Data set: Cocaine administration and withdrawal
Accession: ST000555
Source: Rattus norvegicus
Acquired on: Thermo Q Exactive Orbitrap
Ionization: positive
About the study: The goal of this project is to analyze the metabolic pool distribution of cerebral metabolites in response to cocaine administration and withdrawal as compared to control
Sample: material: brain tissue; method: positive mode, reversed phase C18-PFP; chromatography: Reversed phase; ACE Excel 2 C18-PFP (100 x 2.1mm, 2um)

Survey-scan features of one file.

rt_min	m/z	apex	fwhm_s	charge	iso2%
2.12	148.1	3.3e4	19	-	-
2.12	634.3	2.8e4	2	-	-
2.13	393.2	3.8e4	2	-	-
2.13	280.1	3.6e4	4	-	-
2.14	95.3	7.3e4	4	-	-
2.14	229.2	4.8e4	3	-	-
2.14	445.6	3.4e4	2	-	-
2.14	529.3	2.8e4	6	-	-
2.14	152.2	4.7e4	19	-	-
2.14	218.1	3.7e4	7	-	-
2.15	253.1	8.0e4	2	-	-
2.16	588.4	6.9e4	2	1	16
2.16	441.4	4.4e4	2	-	-
2.16	633.1	3.2e4	2	-	-
2.16	452.0	3.1e4	3	-	-
2.16	338.1	3.0e4	4	-	-
2.17	436.0	4.5e4	2	1	-
2.18	418.1	1.0e5	2	-	-
2.18	300.3	5.5e4	2	-	-
2.18	192.2	4.5e4	2	-	-
2.18	301.4	4.3e4	3	-	-
2.18	193.3	4.0e4	2	-	-
2.18	491.6	3.3e4	2	-	-
2.18	834.6	2.9e4	1	-	-
2.18	326.3	2.9e4	1	-	-
2.18	399.2	6.2e4	2	-	-
2.18	403.0	3.3e4	2	-	-
2.18	404.2	3.1e4	4	-	-
2.19	412.9	1.1e5	3	-	-
2.19	430.7	9.3e4	1	-	-
2.19	397.9	6.2e4	2	-	-
2.19	372.9	2.9e4	1	-	-
2.19	385.0	2.8e4	4	-	-
2.20	431.2	8.2e4	3	1	-
2.20	354.2	8.1e4	3	-	-
2.20	819.4	4.9e4	2	-	-
2.20	335.5	3.8e4	3	-	-
2.20	318.0	3.2e4	3	-	-
2.20	264.3	3.2e4	3	-	-
2.20	372.1	2.8e4	5	-	-
2.20	264.9	5.9e4	3	-	-
2.20	807.8	3.9e4	4	-	-
2.20	83.0	3.0e4	5	-	-
2.20	335.8	2.9e4	3	-	-
2.21	281.1	7.0e4	2	1	-
2.21	117.2	5.2e4	8	-	-
2.21	507.8	2.9e4	2	-	-
2.22	261.2	8.7e4	2	-	-
2.22	298.2	7.1e4	2	-	-
2.22	239.2	6.9e4	2	1	-
2.22	488.7	3.0e4	3	1	-
2.22	164.1	7.0e4	2	-	-
2.22	147.1	5.6e4	3	-	-
2.22	525.9	4.6e4	2	1	-
2.22	488.4	4.2e4	2	1	-
2.22	547.5	2.9e4	2	-	-
2.23	457.5	5.7e4	2	-	-
2.23	456.4	3.7e4	2	-	-
2.23	431.1	1.2e5	4	1	-
2.23	646.6	3.6e4	2	1	-
2.24	645.8	5.2e4	3	-	-
2.25	295.1	4.8e4	2	-	-
2.25	579.7	4.1e4	3	1	-
2.25	435.0	3.1e4	2	-	-
2.25	95.3	5.4e4	4	-	-
2.25	482.4	3.8e4	2	-	-
2.25	741.5	3.7e4	2	-	-
2.25	267.1	3.2e4	3	-	-
2.25	742.2	3.1e4	2	-	-
2.25	580.1	2.9e4	4	-	-
2.25	435.4	2.8e4	4	-	-
2.26	443.0	6.1e4	4	-	-
2.26	514.4	3.3e4	4	-	-
2.27	316.3	1.2e5	2	1	-
2.27	301.3	1.0e5	2	1	-
2.27	442.5	1.0e5	2	-	-
2.27	663.1	5.7e4	2	-	-
2.28	229.2	4.3e4	3	-	-
2.28	368.0	1.1e5	4	1	-
2.28	481.7	5.8e4	2	-	-
2.28	402.0	4.1e4	2	1	-
2.28	247.2	3.2e4	3	-	-
2.28	611.6	2.9e4	4	-	-
2.29	612.3	1.0e5	5	1	-
2.29	92.5	2.8e4	8	-	-
2.30	253.2	3.5e4	4	-	-
2.30	389.4	3.0e4	2	-	-
2.31	300.2	5.5e4	2	-	-
2.31	201.0	3.5e4	19	-	-
2.32	222.1	5.0e4	3	-	-
2.32	761.1	4.0e4	2	-	-
2.32	221.2	2.9e4	9	-	-
2.32	476.5	5.8e4	2	-	-
2.32	460.1	4.4e4	3	1	-
2.32	356.1	3.4e4	2	-	-
2.33	306.3	7.2e4	2	1	-
2.33	465.1	2.8e4	2	-	-
2.34	226.0	1.2e5	2	-	-
2.34	574.2	8.2e4	2	-	-
2.34	445.0	7.1e4	2	-	-
2.34	194.1	6.3e4	4	-	-
2.34	148.1	4.2e4	14	-	-
2.34	225.2	4.0e4	3	-	-
2.34	431.1	3.6e4	2	-	-
2.35	593.0	1.1e5	2	-	-
2.35	469.2	6.6e4	2	-	-
2.35	295.1	4.9e4	3	-	-
2.35	159.1	4.2e4	3	-	-
2.35	137.2	4.1e4	3	-	-
2.35	176.1	3.9e4	3	-	-
2.35	686.6	3.5e4	3	-	-
2.35	263.2	3.3e4	2	-	-
2.35	925.2	3.2e4	2	-	-
2.35	172.2	4.0e4	14	-	-
2.35	397.7	3.5e4	2	-	-
2.35	213.9	2.9e4	3	-	-
2.37	440.7	5.2e4	2	-	-
2.37	441.6	4.3e4	3	-	-
2.37	144.3	3.8e4	4	-	-
2.37	173.1	3.7e4	19	-	-
2.37	87.2	5.7e4	18	-	-
2.37	292.3	3.4e4	3	-	-
2.37	499.8	2.9e4	3	-	-
2.37	553.0	2.8e4	3	-	-
2.38	814.2	3.1e4	3	-	-
2.39	976.6	3.9e4	3	-	-
2.40	345.0	7.5e4	2	-	-
2.40	704.0	5.1e4	3	-	-
2.40	686.0	3.3e4	3	-	-
2.40	523.3	3.0e4	3	-	-
2.40	262.2	8.8e4	2	-	-
2.40	743.0	6.9e4	2	1	-
2.41	457.2	6.1e4	2	-	-
2.41	698.0	3.9e4	4	1	-
2.42	616.7	1.0e5	1	-	-
2.42	625.8	5.9e4	2	-	-
2.42	413.0	8.9e4	2	1	-
2.42	375.1	6.1e4	2	-	-
2.42	626.2	4.9e4	3	-	-
2.42	512.1	4.4e4	2	-	-
2.42	697.4	4.3e4	3	-	-
2.42	617.2	4.2e4	3	-	-
2.42	610.7	4.1e4	3	-	-
2.42	510.2	4.0e4	3	1	-
2.43	518.6	8.7e4	3	-	-
2.43	500.9	5.9e4	2	-	-
2.43	371.1	4.6e4	3	-	-
2.43	650.9	4.1e4	3	-	-
2.43	975.9	3.9e4	2	-	-
2.43	777.2	3.4e4	2	-	-
2.43	161.1	3.4e4	20	-	-
2.44	283.2	5.7e4	3	-	-
2.44	237.1	5.7e4	3	1	-
2.44	253.8	5.1e4	2	1	-
2.44	305.2	5.0e4	3	-	-
2.44	519.1	4.3e4	2	-	-
2.44	693.9	3.6e4	2	-	-
2.44	314.2	7.4e4	2	1	-
2.44	482.7	7.4e4	3	-	-
2.44	160.1	6.8e4	3	-	-
2.44	576.8	5.4e4	3	1	-
2.44	795.9	4.9e4	3	-	-
2.44	643.3	4.3e4	3	1	-
2.44	177.0	3.9e4	12	-	-
2.44	642.6	3.6e4	3	-	-
2.44	427.1	3.1e4	2	-	-
2.45	494.9	1.2e5	2	-	-
2.45	354.1	6.5e4	3	1	-
2.45	614.8	2.9e4	3	-	-
2.45	281.1	2.8e4	4	-	-
2.45	503.0	2.8e4	3	1	-
2.46	494.3	6.7e4	3	-	-
2.46	426.1	3.6e4	2	-	-
2.47	571.3	6.7e4	2	1	-
2.47	649.6	5.0e4	3	-	-
2.47	761.2	3.1e4	2	-	-
2.47	660.5	2.8e4	4	-	-
2.47	653.0	1.1e5	2	-	-
2.47	571.7	5.3e4	7	-	-
2.47	218.1	4.2e4	7	-	-
2.47	213.0	3.7e4	19	-	-
2.47	330.0	3.0e4	7	-	-
2.48	653.7	5.7e4	2	-	-
2.48	458.1	4.6e4	3	1	-
2.48	307.2	4.0e4	2	1	-
2.48	329.0	2.9e4	3	-	-
2.49	542.1	5.8e4	3	1	-
2.49	436.5	5.6e4	4	-	-
2.49	487.1	4.5e4	3	-	-
2.49	666.2	4.2e4	2	-	-
2.49	488.2	3.9e4	5	-	-
2.49	565.8	2.9e4	2	-	-
2.51	537.6	8.3e4	1	-	-
2.51	199.0	5.9e4	19	-	-
2.51	214.0	4.2e4	2	-	-
2.51	805.8	4.2e4	2	1	-
2.51	486.4	3.9e4	4	-	-
2.51	179.2	3.3e4	3	-	-
2.51	305.2	2.8e4	2	-	-
2.51	215.0	2.8e4	3	-	-
